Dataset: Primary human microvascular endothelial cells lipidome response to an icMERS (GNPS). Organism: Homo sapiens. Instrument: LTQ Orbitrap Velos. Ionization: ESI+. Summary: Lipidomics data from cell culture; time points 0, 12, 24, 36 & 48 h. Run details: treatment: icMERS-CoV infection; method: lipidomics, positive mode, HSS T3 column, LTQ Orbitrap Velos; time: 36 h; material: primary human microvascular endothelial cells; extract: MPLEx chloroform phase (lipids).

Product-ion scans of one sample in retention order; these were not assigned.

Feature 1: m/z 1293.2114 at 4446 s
{"mz_array": [1039.7634,1082.1099,1200.3536,1229.1482,1235.1041,1247.3737,1248.3798,1257.2096,1275.4066,1276.3053],
 "intensity_array": [15,8,8,9,13,8,8,16,100,9]}

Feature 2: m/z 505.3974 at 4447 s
{"mz_array": [151.0941,253.2258,281.1230,283.2043,323.2915,393.3509,417.2150,487.5371,488.5400,497.0977],
 "intensity_array": [9,11,15,13,9,8,9,100,12,14]}

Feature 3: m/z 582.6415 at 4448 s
{"mz_array": [297.3336,325.3650,338.3763,339.3800,340.3834,410.4604,452.5076,494.5535,564.6337,582.6429],
 "intensity_array": [1,1,3,12,7,1,1,3,1,100]}

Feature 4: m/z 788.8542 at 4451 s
{"mz_array": [184.0583,284.2422,340.3824,603.6668,752.9058,753.8745,770.9308,771.8868],
 "intensity_array": [9,5,2,3,4,17,37,100]}

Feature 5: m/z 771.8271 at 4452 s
{"mz_array": [463.5640,519.5837,603.7535,631.8555,645.7808,673.8374,687.9261,701.8042,715.8492,753.9017],
 "intensity_array": [8,8,8,10,9,9,11,10,12,100]}

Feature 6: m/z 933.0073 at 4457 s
{"mz_array": [577.6252,605.6661,631.6250,633.6597,659.7476,687.7927,880.0829,898.0210,914.9757,916.0350],
 "intensity_array": [8,30,14,23,12,6,21,73,37,100]}

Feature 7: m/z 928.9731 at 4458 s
{"mz_array": [605.6487,627.6985,629.6865,646.7373,672.7893,873.0705,893.1329,894.0483,911.1944,912.0874],
 "intensity_array": [7,6,12,6,6,7,6,16,48,100]}

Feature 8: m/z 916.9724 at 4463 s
{"mz_array": [843.1243,864.0649,882.0581,899.2408,900.1137],
 "intensity_array": [4,13,100,11,25]}

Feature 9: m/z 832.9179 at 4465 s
{"mz_array": [184.0356,342.4212,520.6080,576.7162,577.7933,590.7122,797.9680,814.3960,815.1071,815.9700],
 "intensity_array": [7,8,5,8,5,7,7,5,75,100]}

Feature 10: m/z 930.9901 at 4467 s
{"mz_array": [325.3509,603.6473,605.6354,629.7598,631.6038,877.8962,896.0887,912.4173,913.2766,914.0705],
 "intensity_array": [7,14,11,8,29,8,50,7,56,100]}

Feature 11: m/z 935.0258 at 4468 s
{"mz_array": [661.5700,879.8196,881.9718,899.0054,900.0806,917.0294,918.0685],
 "intensity_array": [3,2,2,11,14,100,8]}

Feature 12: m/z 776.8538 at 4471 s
{"mz_array": [97.1006,216.2308,268.2986,272.2938,282.3143,296.3298,300.3248,356.3875,758.8455,776.8549],
 "intensity_array": [1,2,3,12,3,6,25,5,4,100]}

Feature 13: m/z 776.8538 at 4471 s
{"mz_array": [272.3329,300.3552,730.9949,758.8956,759.9084],
 "intensity_array": [7,19,2,25,100]}

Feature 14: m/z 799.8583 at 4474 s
{"mz_array": [505.5161,547.5511,561.7037,631.8380,645.7491,659.8307,687.7249,715.8597,729.9382,781.9277],
 "intensity_array": [10,9,9,9,10,8,7,14,10,100]}

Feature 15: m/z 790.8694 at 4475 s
{"mz_array": [300.2855,535.7542,552.6402,592.7274,605.5478,730.8364,744.9096,772.3242,773.1411,773.9137],
 "intensity_array": [3,3,4,23,22,3,5,10,38,100]}

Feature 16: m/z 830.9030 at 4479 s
{"mz_array": [812.9298,813.9678],
 "intensity_array": [49,100]}

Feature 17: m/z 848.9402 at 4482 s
{"mz_array": [534.9128,535.9675,591.0056,592.0192,830.2687],
 "intensity_array": [7,16,17,31,100]}

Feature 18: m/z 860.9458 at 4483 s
{"mz_array": [211.2513,370.3795,842.1956,843.7868],
 "intensity_array": [2,5,5,100]}

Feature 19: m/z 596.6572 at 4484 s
{"mz_array": [356.4340,357.4327,358.3910,358.9988,596.6496],
 "intensity_array": [33,100,67,2,53]}

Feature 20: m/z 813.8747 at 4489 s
{"mz_array": [491.5797,505.6515,547.5855,561.7222,645.8255,687.8819,729.8358,743.9916,757.9594,795.9443],
 "intensity_array": [8,7,8,8,9,8,9,10,10,100]}

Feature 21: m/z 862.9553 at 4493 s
{"mz_array": [372.4238,563.6141,591.6454,844.1595,845.1910,845.9490],
 "intensity_array": [3,3,2,14,31,100]}

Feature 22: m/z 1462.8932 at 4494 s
{"mz_array": [429.1266,504.3368,539.6581,852.7185,1026.6793,1406.2440,1414.4681,1418.2533,1426.4729,1445.1438],
 "intensity_array": [18,23,19,43,30,44,20,21,31,100]}

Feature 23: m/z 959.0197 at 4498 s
{"mz_array": [885.0378,905.9914,923.9837,941.0999,942.0209],
 "intensity_array": [2,13,100,8,29]}

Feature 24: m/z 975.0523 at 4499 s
{"mz_array": [653.3731,666.9944,673.8217,899.1752,919.0579,922.3131,939.4208,940.1945,957.2226,958.1445],
 "intensity_array": [6,9,4,13,10,15,5,48,70,100]}

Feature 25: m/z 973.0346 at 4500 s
{"mz_array": [632.7911,650.9283,664.8732,704.9871,914.1796,917.0533,937.0908,938.0718,955.1653,956.0615],
 "intensity_array": [7,9,31,15,7,13,16,61,100,73]}

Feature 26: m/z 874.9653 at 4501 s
{"mz_array": [575.5995,577.5566,578.8596,579.8960,601.6295,603.6901,776.9079,840.0885,856.9475,857.9727],
 "intensity_array": [13,4,2,2,7,5,5,8,31,100]}

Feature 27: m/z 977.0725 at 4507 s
{"mz_array": [655.6603,677.8621,902.2706,921.9762,928.0816,941.2543,942.1480,957.8451,959.1823,960.1616],
 "intensity_array": [2,3,3,24,3,10,9,3,100,20]}

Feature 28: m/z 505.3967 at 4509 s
{"mz_array": [122.9673,281.1601,372.2296,417.1250,418.1436,445.3658,487.5952,488.4917,492.0894,497.4372],
 "intensity_array": [7,6,6,12,11,12,100,26,6,29]}

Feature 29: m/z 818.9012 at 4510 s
{"mz_array": [356.3897,562.5384,580.7291,772.9532,800.3989,801.1460,801.9606],
 "intensity_array": [7,2,3,3,2,21,100]}

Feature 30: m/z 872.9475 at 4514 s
{"mz_array": [575.4448,599.5504,687.6359,774.9691,789.0005,837.0197,837.9587,838.9562,855.0469,855.9656],
 "intensity_array": [5,3,4,10,3,4,14,3,43,100]}

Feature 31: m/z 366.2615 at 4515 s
{"mz_array": [268.2916,290.9648,309.1106,311.2384,330.3256,331.3982,339.3910,340.2135,348.2797,349.3096],
 "intensity_array": [6,6,100,21,8,10,9,17,51,42]}

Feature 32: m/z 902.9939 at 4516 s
{"mz_array": [575.6160,602.9211,603.6802,868.0061,883.9973,885.1642,885.9774],
 "intensity_array": [3,2,25,3,5,30,100]}

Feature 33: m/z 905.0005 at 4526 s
{"mz_array": [356.3975,549.5342,577.6315,603.4965,604.7200,605.5897,631.6800,885.9816,887.1968,887.9785],
 "intensity_array": [5,2,9,15,7,33,4,5,28,100]}

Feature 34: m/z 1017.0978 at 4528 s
{"mz_array": [661.7010,717.7344,941.2267,942.1534,961.2809,964.1729,982.0405,999.1063,1000.1049,1017.1020],
 "intensity_array": [8,11,11,8,29,33,76,99,100,94]}

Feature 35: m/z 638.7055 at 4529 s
{"mz_array": [358.4046,619.8256,620.7618],
 "intensity_array": [100,6,8]}

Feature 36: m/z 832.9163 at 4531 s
{"mz_array": [184.0726,272.2939,282.3139,296.3292,300.3249,328.3561,356.3875,786.8712,814.9057,832.9176],
 "intensity_array": [50,6,2,4,18,6,9,2,6,100]}

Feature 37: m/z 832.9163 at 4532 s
{"mz_array": [184.0502,272.3234,300.2942,328.3608,338.3981,356.4104,786.9353,797.9331,814.9735,815.9523],
 "intensity_array": [12,5,13,6,2,11,10,2,51,100]}

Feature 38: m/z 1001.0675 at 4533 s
{"mz_array": [208.9647,255.3183,284.1904,512.7762,538.5895,589.2260,664.6276,804.4807,927.0325,983.0571],
 "intensity_array": [31,34,34,37,35,39,36,35,100,44]}

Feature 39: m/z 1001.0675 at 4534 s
{"mz_array": [927.1453,948.1571,966.0765,983.1360,984.1269],
 "intensity_array": [10,15,100,18,28]}

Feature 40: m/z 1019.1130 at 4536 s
{"mz_array": [605.6187,717.7057,719.7338,745.8718,747.9248,963.9639,983.1982,984.2248,1001.1763,1002.1851],
 "intensity_array": [12,10,15,11,4,6,15,12,100,9]}

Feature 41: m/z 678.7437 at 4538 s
{"mz_array": [272.3039,282.3123,300.3540,310.3750,338.4147,356.4132,548.7679,590.7249,660.8489,661.7147],
 "intensity_array": [100,3,75,11,10,13,4,4,5,6]}

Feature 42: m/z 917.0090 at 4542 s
{"mz_array": [328.3732,819.0928,881.2177,882.1515,898.3098,899.2879,900.0796],
 "intensity_array": [3,3,3,6,5,36,100]}

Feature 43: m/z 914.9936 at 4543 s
{"mz_array": [578.7343,646.7454,774.8129,817.0408,831.0631,859.0279,880.0693,881.1276,897.0762,898.0684],
 "intensity_array": [3,4,3,14,5,4,15,4,40,100]}

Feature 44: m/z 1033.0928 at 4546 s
{"mz_array": [537.6234,731.8839,733.8057,745.9736,759.8345,762.0028,773.8849,998.1616,1015.1846,1016.1352],
 "intensity_array": [32,35,49,30,55,27,47,26,100,61]}

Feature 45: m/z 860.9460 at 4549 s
{"mz_array": [300.3589,356.4019,604.6360,842.3473,843.8815],
 "intensity_array": [3,5,2,2,100]}

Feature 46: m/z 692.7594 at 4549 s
{"mz_array": [272.2940,282.3146,286.3091,352.3925,380.4235,436.4860,604.6728,674.7514,675.7548,692.7618],
 "intensity_array": [1,16,1,6,6,1,2,6,2,100]}

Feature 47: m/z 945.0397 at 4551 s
{"mz_array": [183.2374,211.2024,225.1675,239.1737,645.7054,909.0539,910.0671,926.4346,927.5192,928.1542],
 "intensity_array": [2,3,3,3,3,3,7,10,60,100]}

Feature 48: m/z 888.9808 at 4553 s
{"mz_array": [338.3516,563.7463,589.7673,603.7051,605.7851,817.0759,829.0492,870.3660,871.4344,872.1868],
 "intensity_array": [4,2,3,3,3,3,4,4,43,100]}

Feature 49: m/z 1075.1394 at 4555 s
{"mz_array": [689.7643,691.7579,801.8401,1010.1774,1012.2761,1022.2155,1027.8702,1040.1073,1057.1519,1058.1321],
 "intensity_array": [29,39,32,41,25,44,82,31,100,43]}

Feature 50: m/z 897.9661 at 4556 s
{"mz_array": [589.7110,673.8145,729.8812,743.9040,757.9839,771.9742,814.0232,828.0432,841.9913,880.0663],
 "intensity_array": [10,11,12,11,11,13,11,13,13,100]}

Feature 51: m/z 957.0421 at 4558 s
{"mz_array": [859.1505,873.1684,899.0851,901.0881,915.1014,921.1064,922.0859,938.4193,939.1685,940.1669],
 "intensity_array": [8,7,8,7,7,6,41,6,59,100]}

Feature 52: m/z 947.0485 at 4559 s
{"mz_array": [356.4167,928.3784,929.8705],
 "intensity_array": [4,8,100]}

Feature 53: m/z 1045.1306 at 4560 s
{"mz_array": [719.8589,933.1279,971.2479,982.2571,989.1697,992.2358,1009.2299,1010.1534,1027.0490,1028.0962],
 "intensity_array": [3,3,9,3,8,19,9,100,18,92]}

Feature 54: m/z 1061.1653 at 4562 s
{"mz_array": [1006.2181,1008.3134,1025.3192,1026.3003,1043.2518,1044.3313],
 "intensity_array": [2,3,8,8,100,5]}

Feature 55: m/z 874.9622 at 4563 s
{"mz_array": [552.6854,575.5789,577.5933,601.6533,603.6461,829.0708,840.1411,856.1389,857.1018,858.0126],
 "intensity_array": [3,10,7,10,5,5,4,4,37,100]}

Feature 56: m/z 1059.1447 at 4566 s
{"mz_array": [875.9504,983.2906,1003.5404,1006.1733,1023.3884,1024.2404,1029.2384,1041.1619,1042.1514,1042.7743],
 "intensity_array": [6,9,7,30,7,98,6,84,100,8]}

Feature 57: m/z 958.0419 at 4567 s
{"mz_array": [95.0849,97.1005,109.1003,111.1161,123.1162,125.1321,140.1436,414.4665,844.1680,958.0436],
 "intensity_array": [8,12,13,9,12,6,5,5,6,100]}

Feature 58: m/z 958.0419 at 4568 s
{"mz_array": [342.3776,603.6124,631.7064,659.6046,899.0452,923.0887,924.1239,939.9467,941.0803,942.0359],
 "intensity_array": [3,3,4,3,3,3,21,6,38,100]}

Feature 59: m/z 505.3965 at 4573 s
{"mz_array": [269.3235,281.3394,296.3124,393.4258,445.2862,446.4572,447.5349,469.4160,488.3196,497.0469],
 "intensity_array": [43,50,58,72,69,54,65,87,51,100]}

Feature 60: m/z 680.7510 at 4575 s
{"mz_array": [338.3765,339.3804,356.3873,357.3903,358.3933,680.7538],
 "intensity_array": [2,4,47,100,51,2]}

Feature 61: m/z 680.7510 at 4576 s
{"mz_array": [357.4270,358.4118],
 "intensity_array": [100,54]}

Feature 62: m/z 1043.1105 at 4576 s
{"mz_array": [168.9375,257.9803,328.0046,330.3262,332.0412,447.8607,502.8520,513.5939,969.0800,1032.4120],
 "intensity_array": [41,43,41,49,46,42,49,43,100,53]}

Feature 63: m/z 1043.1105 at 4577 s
{"mz_array": [687.6529,969.1766,990.2502,1007.2578,1008.2048,1025.2048,1026.1854],
 "intensity_array": [2,4,14,6,100,17,27]}

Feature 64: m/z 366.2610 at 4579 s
{"mz_array": [200.0410,212.2530,279.2943,309.1555,322.2621,339.4163,340.1455,348.3837,349.3268,357.3595],
 "intensity_array": [17,11,9,100,19,12,42,45,50,9]}

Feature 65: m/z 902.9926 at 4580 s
{"mz_array": [590.7295,591.7249,603.5757,646.8261,647.9050,885.1000,886.0482],
 "intensity_array": [9,4,18,3,2,28,100]}

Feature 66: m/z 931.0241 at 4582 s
{"mz_array": [324.3612,352.3923,618.6881,619.6914,622.6830,646.7197,647.7227,913.0161,914.0192,931.0261],
 "intensity_array": [4,8,43,16,4,21,8,20,13,100]}

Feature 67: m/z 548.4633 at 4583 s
{"mz_array": [91.8950,129.9727,157.0574,159.9042,173.1592,261.7263,286.7964,350.9123,486.4698,490.3317],
 "intensity_array": [11,11,13,12,11,12,13,11,12,100]}

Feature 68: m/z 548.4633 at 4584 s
{"mz_array": [180.1521,264.2847,282.2733,307.0727,411.2346,447.4529,490.4435,530.4830,531.4100,541.0812],
 "intensity_array": [13,23,9,12,10,11,100,66,75,9]}

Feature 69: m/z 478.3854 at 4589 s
{"mz_array": [168.1027,250.1394,327.2968,337.4192,341.3902,352.2173,377.8655,420.2446,460.2542,461.2981],
 "intensity_array": [10,9,8,9,7,7,7,11,100,63]}

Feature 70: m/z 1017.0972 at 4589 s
{"mz_array": [110.0255,161.9309,173.0958,201.1264,205.8731,259.2046,346.4259,380.1976,557.9960,999.1509],
 "intensity_array": [10,9,26,100,9,16,10,10,11,10]}

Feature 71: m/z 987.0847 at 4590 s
{"mz_array": [113.1298,142.1221,171.8103,233.8605,602.2375,645.1823,657.1776,805.7676,916.5699,987.0792],
 "intensity_array": [6,6,5,6,7,6,6,6,7,100]}

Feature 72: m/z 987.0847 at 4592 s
{"mz_array": [300.3247,370.4012,631.7494,659.6802,687.6799,929.3376,952.1511,968.2435,969.2530,970.1921],
 "intensity_array": [7,8,6,5,11,5,9,8,48,100]}

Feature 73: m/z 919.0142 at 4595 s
{"mz_array": [520.7253,591.1215,604.7960,680.8131,829.2586,857.1155,873.2012,900.3954,901.0785,902.0516],
 "intensity_array": [5,6,5,10,5,6,14,15,44,100]}

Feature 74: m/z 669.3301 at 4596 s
{"mz_array": [277.3359,295.2760,311.3836,312.3365,340.1358,552.6161,610.9578,650.4935,651.6663,652.3593],
 "intensity_array": [10,85,5,6,29,16,5,10,35,100]}

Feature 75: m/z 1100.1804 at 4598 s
{"mz_array": [687.8882,689.7197,717.8784,801.9039,828.0599,1048.3074,1065.2629,1066.3462,1083.2240,1084.2771],
 "intensity_array": [7,14,6,13,12,36,7,92,54,100]}

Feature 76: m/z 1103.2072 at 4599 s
{"mz_array": [1048.1141,1049.1823,1068.3220,1069.3455,1086.3046,1087.2974],
 "intensity_array": [2,2,7,6,100,3]}

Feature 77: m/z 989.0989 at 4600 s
{"mz_array": [370.1649,605.6760,633.7446,689.7833,693.8701,926.2360,957.1461,970.4757,971.4265,972.2041],
 "intensity_array": [4,4,5,7,3,5,5,7,22,100]}

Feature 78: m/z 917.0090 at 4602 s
{"mz_array": [617.6268,871.1039,880.1440,899.0378,900.0217],
 "intensity_array": [3,3,3,29,100]}

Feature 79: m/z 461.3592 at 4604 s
{"mz_array": [99.1386,113.1408,141.1437,149.1157,155.1542,289.1799,303.1451,307.2316,321.2688,443.2767],
 "intensity_array": [47,8,94,15,65,93,100,39,31,5]}

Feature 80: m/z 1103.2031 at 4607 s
{"mz_array": [1050.3599,1067.2860,1068.3315,1085.2407,1086.2421],
 "intensity_array": [2,10,5,100,6]}

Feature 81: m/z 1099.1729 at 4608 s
{"mz_array": [409.0210,843.7736,994.4684,1025.4037,1039.2073,1046.3196,1063.4583,1064.4119,1081.2838,1082.3354],
 "intensity_array": [8,7,7,11,8,20,13,78,82,100]}

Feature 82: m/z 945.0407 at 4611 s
{"mz_array": [926.2047,927.2567,928.0839],
 "intensity_array": [7,24,100]}

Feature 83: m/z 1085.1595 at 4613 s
{"mz_array": [1012.1909,1033.1659,1051.1229,1068.3229,1069.1384],
 "intensity_array": [7,14,100,11,34]}

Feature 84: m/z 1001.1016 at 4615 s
{"mz_array": [342.3910,805.0404,903.2365,923.4777,959.2415,966.0664,967.2328,983.1464,984.1201,985.3520],
 "intensity_array": [5,3,5,4,3,15,3,46,100,3]}

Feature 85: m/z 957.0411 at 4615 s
{"mz_array": [95.0847,97.1006,109.1008,111.1166,123.1162,125.1335,137.1312,938.9937,940.0557,957.0411],
 "intensity_array": [7,7,9,5,11,5,6,6,5,100]}

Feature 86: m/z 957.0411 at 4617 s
{"mz_array": [655.7503,657.7211,897.0464,921.2637,922.1461,939.3401,940.1663],
 "intensity_array": [3,3,2,5,25,29,100]}

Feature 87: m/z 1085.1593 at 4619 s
{"mz_array": [210.7932,333.9028,463.4341,469.8170,574.0767,628.7230,645.7914,846.9733,1011.1263,1078.3784],
 "intensity_array": [41,41,47,48,47,57,44,73,100,50]}

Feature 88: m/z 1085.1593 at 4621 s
{"mz_array": [1011.2020,1032.1846,1050.1401,1067.2826,1068.2565],
 "intensity_array": [6,13,100,15,36]}

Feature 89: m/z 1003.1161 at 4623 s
{"mz_array": [227.2595,328.4038,716.9769,855.8740,862.3889,868.2014,956.1281,968.1758,985.2180,986.1458],
 "intensity_array": [10,10,10,9,10,8,9,9,63,100]}

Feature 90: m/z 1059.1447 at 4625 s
{"mz_array": [94.9277,190.8936,201.1264,368.0884,408.7316,439.5070,626.7855,652.1697,870.8333],
 "intensity_array": [31,22,100,34,24,30,21,25,28]}

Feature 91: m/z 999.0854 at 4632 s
{"mz_array": [662.9111,718.3434,901.1322,941.0684,942.7169,957.2738,963.0891,964.2094,981.2219,982.1898],
 "intensity_array": [5,4,26,5,7,4,6,15,55,100]}

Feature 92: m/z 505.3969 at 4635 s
{"mz_array": [211.2514,313.1425,341.3029,364.2647,407.3394,447.3834,453.2242,487.5013,488.5358,497.1119],
 "intensity_array": [15,14,12,12,20,18,15,100,41,34]}

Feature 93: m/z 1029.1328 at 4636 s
{"mz_array": [370.4306,692.6948,936.4075,971.2199,994.2698,999.2743,1010.4468,1011.1258,1012.0968,1019.7548],
 "intensity_array": [4,3,3,4,4,3,18,24,100,3]}

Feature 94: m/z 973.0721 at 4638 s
{"mz_array": [338.3107,555.4389,664.9047,687.8007,819.0482,913.3041,927.1564,937.3352,954.9922,956.1447],
 "intensity_array": [16,11,18,12,12,13,17,13,49,100]}

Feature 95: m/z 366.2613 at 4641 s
{"mz_array": [171.0911,214.9872,264.3162,309.0229,320.3695,322.3751,331.3802,340.1717,348.2662,349.3983],
 "intensity_array": [6,6,8,100,10,16,7,41,23,37]}

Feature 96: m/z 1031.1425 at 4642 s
{"mz_array": [354.4315,356.4418,632.6609,775.4680,793.8190,903.6519,910.2769,968.0005,1012.9870,1014.0726],
 "intensity_array": [5,9,7,5,5,5,5,7,46,100]}

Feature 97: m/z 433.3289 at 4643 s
{"mz_array": [85.1073,99.1019,127.0523,141.1399,148.9956,275.1373,289.1908,293.2721,307.2712,320.9798],
 "intensity_array": [45,12,78,82,18,100,95,25,24,12]}

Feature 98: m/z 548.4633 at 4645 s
{"mz_array": [179.0550,295.2270,313.2372,342.2179,490.3979,491.4220,518.7932,530.5720,531.5715,540.9628],
 "intensity_array": [17,14,12,11,75,28,19,58,100,17]}

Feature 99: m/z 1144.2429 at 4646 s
{"mz_array": [736.6044,892.9453,1031.6534,1047.5549,1069.2943,1085.1006,1089.5354,1090.2185,1127.3462,1128.3959],
 "intensity_array": [4,6,4,4,5,4,6,20,100,12]}

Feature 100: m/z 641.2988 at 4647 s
{"mz_array": [267.3004,340.0687,453.1709,524.5519,583.3975,585.5690,622.7003,623.8079,624.4359,632.8010],
 "intensity_array": [89,26,5,8,6,8,7,71,100,5]}

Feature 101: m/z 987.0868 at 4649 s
{"mz_array": [356.4125,603.6835,687.6409,824.8813,833.1268,931.0590,957.2240,968.4482,969.2191,970.1851],
 "intensity_array": [7,3,4,3,3,4,3,7,29,100]}

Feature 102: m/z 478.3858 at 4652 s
{"mz_array": [168.0003,389.3993,419.0713,420.1710,421.2146,422.2474,442.3938,446.2852,460.3417,461.3037],
 "intensity_array": [16,13,16,20,14,9,16,12,100,55]}

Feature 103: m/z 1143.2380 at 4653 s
{"mz_array": [676.9324,789.4089,929.9557,1031.3629,1067.4059,1087.1907,1108.4183,1125.2272,1126.2590,1143.2281],
 "intensity_array": [4,5,4,5,26,5,13,52,33,100]}

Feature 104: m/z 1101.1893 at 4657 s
{"mz_array": [125.1626,201.1256,298.3024,331.3742,610.8560,657.6121,706.5363,824.9652,834.8643,1079.6060],
 "intensity_array": [70,100,71,68,64,59,69,64,68,66]}

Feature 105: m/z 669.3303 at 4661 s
{"mz_array": [151.1506,277.3349,295.2720,311.2830,340.0460,538.5818,552.6650,649.8047,650.8713,652.2333],
 "intensity_array": [3,11,64,5,24,2,35,3,9,100]}

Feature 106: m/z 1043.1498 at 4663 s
{"mz_array": [226.9869,300.2995,687.9197,701.7177,758.8829,804.0121,1007.1616,1008.1968,1025.2671,1026.3115],
 "intensity_array": [5,5,8,5,5,6,10,34,39,100]}

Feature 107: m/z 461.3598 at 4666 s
{"mz_array": [83.1084,99.1082,141.1031,149.0752,155.1684,289.1248,303.1997,307.2002,321.2025,443.4181],
 "intensity_array": [13,53,86,9,65,100,81,51,33,7]}

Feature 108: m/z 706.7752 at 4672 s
{"mz_array": [282.2905,300.3592,338.3774,538.7271,548.6388,576.6458,577.6467,578.6758,594.6710,618.7629],
 "intensity_array": [47,10,67,21,37,100,29,30,22,11]}

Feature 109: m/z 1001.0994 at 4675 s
{"mz_array": [395.3775,551.2440,552.6737,653.6849,701.8036,965.2888,966.4077,971.5409,983.2299,984.1757],
 "intensity_array": [4,6,6,4,5,5,26,5,50,100]}

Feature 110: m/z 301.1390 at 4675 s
{"mz_array": [240.2313,245.0773,282.3142,283.3164,301.1395],
 "intensity_array": [7,2,9,2,100]}

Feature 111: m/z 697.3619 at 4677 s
{"mz_array": [305.2650,311.3567,323.3054,339.9924,552.9943,580.7579,663.0353,678.5970,679.8368,680.4631],
 "intensity_array": [15,11,100,24,5,25,5,12,43,42]}

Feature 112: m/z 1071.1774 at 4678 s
{"mz_array": [300.2586,505.6575,715.7498,833.7892,1036.1843,1039.2615,1050.9841,1052.0400,1053.2396,1054.2214],
 "intensity_array": [6,6,10,7,9,10,9,11,44,100]}

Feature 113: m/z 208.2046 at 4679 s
{"mz_array": [100.1117,208.2050],
 "intensity_array": [1,100]}

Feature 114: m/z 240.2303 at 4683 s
{"mz_array": [140.1811,169.2127,181.2002,182.0931,194.2160,205.2181,206.2205,208.2607,222.1880,223.2630],
 "intensity_array": [15,63,55,100,66,17,16,15,56,59]}

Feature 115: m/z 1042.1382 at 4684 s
{"mz_array": [758.6648,790.3862,796.7745,829.2844,888.1310,929.0929,944.1583,1007.2620,1024.0627,1025.1490],
 "intensity_array": [6,5,5,10,5,7,4,14,29,100]}

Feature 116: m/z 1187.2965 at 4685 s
{"mz_array": [987.0542,1005.0239,1143.3766,1144.3834,1151.0186,1152.2789,1169.3744,1170.3853,1184.2894,1185.2687],
 "intensity_array": [5,4,5,5,5,8,100,9,5,5]}

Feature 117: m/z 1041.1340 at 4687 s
{"mz_array": [577.6494,716.8334,943.1904,981.2884,984.3054,985.1115,1005.4954,1006.1981,1023.1517,1024.2467],
 "intensity_array": [3,3,11,3,6,3,7,17,39,100]}

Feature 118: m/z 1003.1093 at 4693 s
{"mz_array": [367.8212,622.8810,685.6255,703.7812,842.3190,860.1218,890.4568,943.0244,985.2971,986.2225],
 "intensity_array": [5,9,7,5,7,5,6,8,100,48]}
